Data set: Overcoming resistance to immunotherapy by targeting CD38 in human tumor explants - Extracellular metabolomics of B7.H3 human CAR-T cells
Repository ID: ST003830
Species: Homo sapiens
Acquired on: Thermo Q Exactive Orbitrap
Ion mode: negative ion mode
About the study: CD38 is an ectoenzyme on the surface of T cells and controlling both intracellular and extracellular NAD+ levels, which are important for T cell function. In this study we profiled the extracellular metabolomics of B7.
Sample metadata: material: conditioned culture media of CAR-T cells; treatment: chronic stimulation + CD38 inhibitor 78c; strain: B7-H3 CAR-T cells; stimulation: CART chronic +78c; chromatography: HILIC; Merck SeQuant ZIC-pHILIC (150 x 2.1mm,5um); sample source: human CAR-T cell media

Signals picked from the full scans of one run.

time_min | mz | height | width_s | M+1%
11.10 | 96.969 | 3.2e7 | 10 | -
11.12 | 393.011 | 4.0e6 | 14 | 12
11.12 | 407.027 | 3.5e6 | 21 | 15
11.12 | 272.040 | 3.1e6 | 13 | 11
11.20 | 423.022 | 2.5e8 | 14 | 14
11.20 | 135.030 | 2.4e8 | 22 | 4
11.20 | 422.026 | 6.0e7 | 14 | -
11.22 | 207.014 | 5.4e7 | 17 | 7
11.22 | 128.035 | 7.1e6 | 47 | -
11.39 | 94.980 | 1.7e7 | 7 | -
11.43 | 259.022 | 5.6e6 | 9 | 7
11.45 | 184.985 | 3.1e6 | 12 | 4
11.47 | 101.024 | 7.8e6 | 40 | -
11.49 | 205.035 | 4.0e6 | 12 | 10
11.53 | 260.041 | 3.5e6 | 12 | 11
11.59 | 455.084 | 4.7e6 | 12 | 19
11.59 | 440.132 | 3.6e6 | 13 | 22
11.62 | 118.998 | 8.3e6 | 11 | 3
11.66 | 89.024 | 8.2e6 | 16 | -
11.66 | 201.004 | 3.2e6 | 12 | 8
11.68 | 94.980 | 1.7e7 | 20 | -
11.78 | 307.151 | 3.3e6 | 26 | 14
11.84 | 313.004 | 6.8e6 | 11 | 7
11.86 | 165.040 | 8.9e6 | 11 | 5
11.86 | 199.969 | 7.9e6 | 11 | 3
11.86 | 209.030 | 4.9e6 | 11 | 7
11.86 | 88.988 | 3.3e6 | 4 | -
11.92 | 89.024 | 7.6e6 | 33 | -
11.96 | 88.988 | 8.7e7 | 5 | 2
11.96 | 287.953 | 3.1e6 | 13 | -
11.98 | 94.980 | 1.6e7 | 5 | -
11.98 | 288.949 | 1.3e7 | 13 | -
11.98 | 270.938 | 3.4e6 | 15 | -
12.00 | 210.972 | 9.3e6 | 12 | 2
12.02 | 88.988 | 8.6e7 | 7 | 2
12.02 | 220.939 | 5.6e6 | 8 | 4
12.06 | 96.960 | 4.0e6 | 4 | -
12.16 | 174.937 | 3.9e6 | 11 | -
12.20 | 96.960 | 1.4e8 | 7 | 0
12.20 | 194.927 | 7.6e7 | 11 | 0
12.20 | 216.909 | 1.1e7 | 14 | -
12.20 | 118.942 | 3.4e6 | 9 | -
12.27 | 191.019 | 1.6e8 | 15 | 7
12.27 | 173.009 | 1.5e7 | 12 | 6
12.27 | 111.008 | 1.2e7 | 15 | 6
12.27 | 129.019 | 9.1e6 | 12 | 6
12.31 | 294.993 | 7.7e6 | 13 | 6
12.31 | 128.035 | 4.4e6 | 122 | -
12.33 | 96.969 | 3.0e6 | 36 | -
12.35 | 372.970 | 3.1e6 | 8 | 13
12.43 | 216.981 | 7.7e6 | 16 | 8
12.51 | 131.082 | 2.0e7 | 16 | -
12.59 | 89.024 | 6.3e6 | 23 | -
12.61 | 94.980 | 1.7e7 | 14 | -
12.74 | 172.958 | 3.7e6 | 25 | -
12.82 | 89.024 | 5.7e6 | 8 | -
12.86 | 89.024 | 5.1e6 | 8 | -
12.92 | 89.024 | 4.6e6 | 9 | -
13.12 | 116.983 | 2.4e7 | 23 | 3
13.32 | 89.024 | 5.0e6 | 39 | -
13.38 | 94.980 | 1.6e7 | 40 | -
13.39 | 189.004 | 7.5e6 | 12 | 7
13.53 | 145.098 | 7.1e7 | 16 | 0
13.53 | 146.101 | 4.7e6 | 16 | 2
13.55 | 319.063 | 3.6e6 | 19 | -
13.98 | 89.024 | 4.6e6 | 21 | -
14.01 | 174.101 | 4.2e6 | 21 | 8
14.03 | 173.104 | 3.2e8 | 20 | 6
14.03 | 131.082 | 7.1e7 | 20 | 5
14.03 | 521.326 | 1.9e7 | 21 | 21
14.03 | 347.216 | 1.5e7 | 17 | 11
14.03 | 695.441 | 8.3e6 | 20 | 32
14.03 | 156.078 | 7.3e6 | 20 | 6
14.13 | 195.086 | 3.5e6 | 39 | -
14.21 | 369.198 | 5.8e6 | 35 | 13
14.24 | 94.980 | 1.8e7 | 30 | -
14.26 | 89.024 | 4.5e6 | 7 | -
14.32 | 172.958 | 1.1e7 | 29 | -
14.32 | 154.947 | 3.1e6 | 30 | -
14.42 | 94.980 | 1.7e7 | 33 | -
14.56 | 89.024 | 3.9e6 | 6 | -
14.67 | 135.030 | 1.1e7 | 5 | -
14.67 | 191.019 | 5.9e6 | 78 | 6
14.73 | 194.906 | 1.8e7 | 45 | -
14.73 | 89.024 | 3.8e6 | 9 | -
14.77 | 272.883 | 6.8e6 | 57 | -
14.99 | 94.980 | 1.6e7 | 25 | -
15.03 | 112.937 | 1.1e7 | 11 | -
15.40 | 94.980 | 1.4e7 | 27 | -
15.48 | 254.981 | 3.0e6 | 14 | 7
15.66 | 94.980 | 1.4e7 | 14 | -
16.01 | 94.980 | 1.4e7 | 15 | -
16.53 | 94.980 | 1.4e7 | 37 | -
16.69 | 94.981 | 1.2e7 | 5 | -
16.96 | 94.980 | 1.3e7 | 20 | -
17.04 | 94.980 | 1.3e7 | 32 | -
17.34 | 100.985 | 8.3e6 | 6 | -
17.40 | 80.012 | 3.6e6 | 5 | -
17.57 | 140.978 | 2.0e7 | 11 | -
17.63 | 80.012 | 1.1e7 | 18 | -
17.65 | 944.024 | 3.2e6 | 14 | -
17.67 | 184.967 | 2.7e7 | 37 | 3
17.67 | 96.988 | 7.3e6 | 36 | -
17.67 | 707.771 | 3.1e6 | 23 | -
17.69 | 480.852 | 6.6e6 | 29 | -
17.69 | 484.849 | 6.4e6 | 26 | -
17.69 | 983.674 | 4.7e6 | 21 | -
17.71 | 950.689 | 6.9e6 | 19 | 18
17.71 | 767.416 | 6.4e6 | 19 | -
17.71 | 613.299 | 5.9e6 | 24 | 118
17.71 | 895.370 | 5.1e6 | 15 | -
17.71 | 825.228 | 3.0e6 | 19 | -
17.73 | 400.867 | 3.1e8 | 29 | 5
17.73 | 162.960 | 3.0e8 | 36 | -
17.73 | 228.931 | 2.9e8 | 33 | 3
17.73 | 294.903 | 1.6e8 | 30 | 4
17.73 | 347.885 | 1.2e8 | 26 | 5
17.73 | 268.924 | 1.2e8 | 31 | -
17.73 | 367.881 | 1.2e8 | 26 | 5
17.73 | 440.860 | 1.1e8 | 29 | 6
17.73 | 188.939 | 7.7e7 | 36 | 2
17.73 | 506.831 | 6.5e7 | 29 | 7
17.73 | 824.727 | 5.8e7 | 23 | -
17.73 | 718.762 | 4.6e7 | 23 | 10
17.73 | 546.823 | 4.4e7 | 27 | 7
17.73 | 685.776 | 3.4e7 | 22 | -
17.73 | 312.913 | 3.3e7 | 31 | 4
17.73 | 930.691 | 3.1e7 | 23 | 12
17.73 | 632.793 | 3.1e7 | 23 | 9
17.73 | 738.758 | 2.8e7 | 21 | -
17.73 | 140.978 | 2.5e7 | 28 | -
17.73 | 206.949 | 2.2e7 | 37 | -
17.73 | 771.745 | 2.2e7 | 22 | 13
17.73 | 791.741 | 1.8e7 | 21 | 12
17.73 | 844.724 | 1.4e7 | 21 | -
17.73 | 401.369 | 1.2e7 | 25 | -
17.73 | 877.710 | 1.1e7 | 21 | 14
17.73 | 897.705 | 1.1e7 | 21 | -
17.73 | 368.383 | 9.6e6 | 26 | 64
17.73 | 683.441 | 8.3e6 | 18 | -
17.73 | 802.739 | 8.3e6 | 18 | -
17.73 | 754.085 | 7.8e6 | 17 | 7
17.73 | 652.789 | 7.3e6 | 27 | -
17.73 | 860.049 | 6.8e6 | 16 | -
17.73 | 732.093 | 6.2e6 | 22 | -
17.73 | 719.263 | 5.4e6 | 21 | 87
17.73 | 696.773 | 4.7e6 | 19 | -
17.73 | 873.380 | 4.5e6 | 18 | -
17.73 | 758.756 | 4.5e6 | 24 | -
17.73 | 772.247 | 4.5e6 | 22 | 63
17.73 | 864.719 | 3.9e6 | 24 | 22
17.73 | 792.243 | 3.7e6 | 21 | 59
17.73 | 845.226 | 3.4e6 | 14 | 23
17.73 | 825.061 | 3.1e6 | 14 | -
17.75 | 334.895 | 2.5e8 | 30 | 4
17.75 | 612.797 | 8.4e7 | 25 | 8
17.75 | 665.779 | 4.0e7 | 23 | 9
17.75 | 559.814 | 3.2e7 | 23 | 9
17.75 | 579.810 | 1.6e7 | 23 | 10
17.75 | 314.899 | 1.2e7 | 26 | 6
17.75 | 453.849 | 1.2e7 | 25 | 12
17.75 | 908.707 | 1.1e7 | 22 | 10
17.75 | 654.788 | 8.0e6 | 18 | -
17.75 | 686.278 | 6.5e6 | 21 | 58
17.75 | 838.060 | 5.9e6 | 19 | -
17.75 | 898.208 | 3.7e6 | 8 | -
17.75 | 760.755 | 3.4e6 | 19 | -
17.76 | 100.985 | 7.0e7 | 40 | -
17.76 | 145.983 | 4.7e6 | 36 | -
17.78 | 739.259 | 5.0e6 | 22 | 72
17.80 | 122.967 | 7.2e7 | 39 | 1
17.80 | 789.406 | 6.5e6 | 21 | -
17.80 | 633.295 | 5.7e6 | 23 | -
17.80 | 666.281 | 5.6e6 | 24 | -
17.80 | 560.316 | 5.2e6 | 18 | -
17.80 | 230.935 | 4.5e6 | 34 | -
17.80 | 970.684 | 3.8e6 | 23 | 17
17.80 | 269.927 | 3.4e6 | 30 | -
17.80 | 164.964 | 3.2e6 | 36 | -
17.82 | 348.387 | 1.0e7 | 25 | -
17.82 | 825.730 | 5.9e6 | 22 | 37
17.84 | 144.975 | 1.9e7 | 26 | 3
17.84 | 202.952 | 1.3e7 | 33 | -
17.84 | 272.921 | 7.3e6 | 32 | -
17.84 | 246.942 | 4.5e6 | 33 | -
17.84 | 295.405 | 3.0e6 | 30 | -
17.86 | 80.012 | 1.1e7 | 6 | -
17.86 | 526.827 | 7.6e6 | 23 | -
17.86 | 163.963 | 4.0e6 | 32 | -
17.88 | 166.957 | 3.5e7 | 37 | -
17.94 | 80.012 | 9.9e6 | 13 | 3
17.99 | 620.784 | 5.0e6 | 7 | 19
17.99 | 673.768 | 5.0e6 | 8 | 10
17.99 | 693.763 | 4.8e6 | 7 | 18
17.99 | 726.749 | 3.9e6 | 8 | 15
17.99 | 640.780 | 3.9e6 | 8 | 21
17.99 | 567.801 | 3.5e6 | 8 | 17
17.99 | 746.745 | 3.2e6 | 9 | 27
18.01 | 408.854 | 1.5e7 | 9 | 11
18.01 | 375.868 | 1.1e7 | 10 | 10
18.01 | 628.771 | 9.4e6 | 9 | 12
18.01 | 840.702 | 5.5e6 | 8 | 11
18.01 | 946.667 | 3.5e6 | 7 | 16
18.03 | 355.872 | 1.2e7 | 10 | 12
18.03 | 522.805 | 1.1e7 | 10 | 6
18.03 | 562.798 | 6.9e6 | 10 | 7
18.03 | 734.736 | 5.0e6 | 8 | 13
18.05 | 456.834 | 1.8e7 | 11 | 5
18.07 | 416.841 | 3.7e7 | 10 | 7
18.07 | 350.870 | 3.7e7 | 13 | 4
18.07 | 139.975 | 5.3e6 | 6 | -
18.07 | 363.859 | 5.3e6 | 8 | 16
18.07 | 383.855 | 3.8e6 | 9 | 14
18.09 | 310.877 | 4.4e7 | 12 | 3
18.09 | 538.779 | 6.2e6 | 10 | 7
18.09 | 284.898 | 4.4e6 | 14 | -
18.09 | 644.745 | 4.1e6 | 9 | 11
18.09 | 95.985 | 3.7e6 | 6 | -
18.09 | 578.772 | 3.7e6 | 10 | 6
18.11 | 244.905 | 5.6e7 | 14 | 2
18.11 | 204.913 | 4.7e7 | 16 | 2
18.11 | 472.807 | 8.4e6 | 10 | 5
18.11 | 424.828 | 4.3e6 | 9 | 25
18.13 | 178.934 | 3.4e7 | 16 | 1
18.13 | 366.844 | 1.7e7 | 12 | 4
18.13 | 432.815 | 1.7e7 | 12 | 7
18.13 | 554.754 | 3.7e6 | 10 | 7
18.15 | 326.851 | 2.1e7 | 14 | 4
18.15 | 182.931 | 1.3e7 | 18 | 2
18.15 | 488.781 | 4.4e6 | 12 | -
18.17 | 138.941 | 1.4e7 | 18 | 1
18.17 | 448.789 | 7.5e6 | 13 | 8
18.19 | 260.879 | 2.5e7 | 16 | 3
18.19 | 382.817 | 7.8e6 | 14 | 4
18.19 | 200.941 | 4.3e6 | 20 | 3
18.20 | 194.908 | 3.5e6 | 16 | -
18.22 | 342.825 | 8.9e6 | 15 | 4
18.24 | 220.887 | 2.9e7 | 17 | 2
18.24 | 464.763 | 3.2e6 | 13 | 7
18.26 | 116.959 | 2.2e7 | 24 | -
18.26 | 139.975 | 1.0e7 | 21 | -
18.26 | 276.853 | 8.1e6 | 16 | 3
18.28 | 198.905 | 3.8e6 | 19 | -
18.30 | 160.949 | 8.5e6 | 24 | -
18.30 | 236.861 | 7.3e6 | 16 | 2
18.30 | 95.985 | 6.3e6 | 20 | -
18.32 | 94.980 | 1.2e7 | 24 | -
18.46 | 94.980 | 1.1e7 | 5 | -
18.48 | 228.931 | 3.6e6 | 5 | -
18.66 | 94.980 | 1.2e7 | 16 | -
18.70 | 100.985 | 7.1e6 | 11 | -
18.76 | 100.985 | 1.0e7 | 4 | -
18.76 | 162.960 | 7.6e6 | 5 | -
18.76 | 228.931 | 5.4e6 | 5 | 2
18.76 | 122.967 | 3.7e6 | 5 | -
18.78 | 94.980 | 1.2e7 | 12 | -
19.06 | 94.980 | 1.3e7 | 7 | -
19.06 | 100.985 | 3.7e6 | 24 | -
19.22 | 94.980 | 1.3e7 | 20 | -
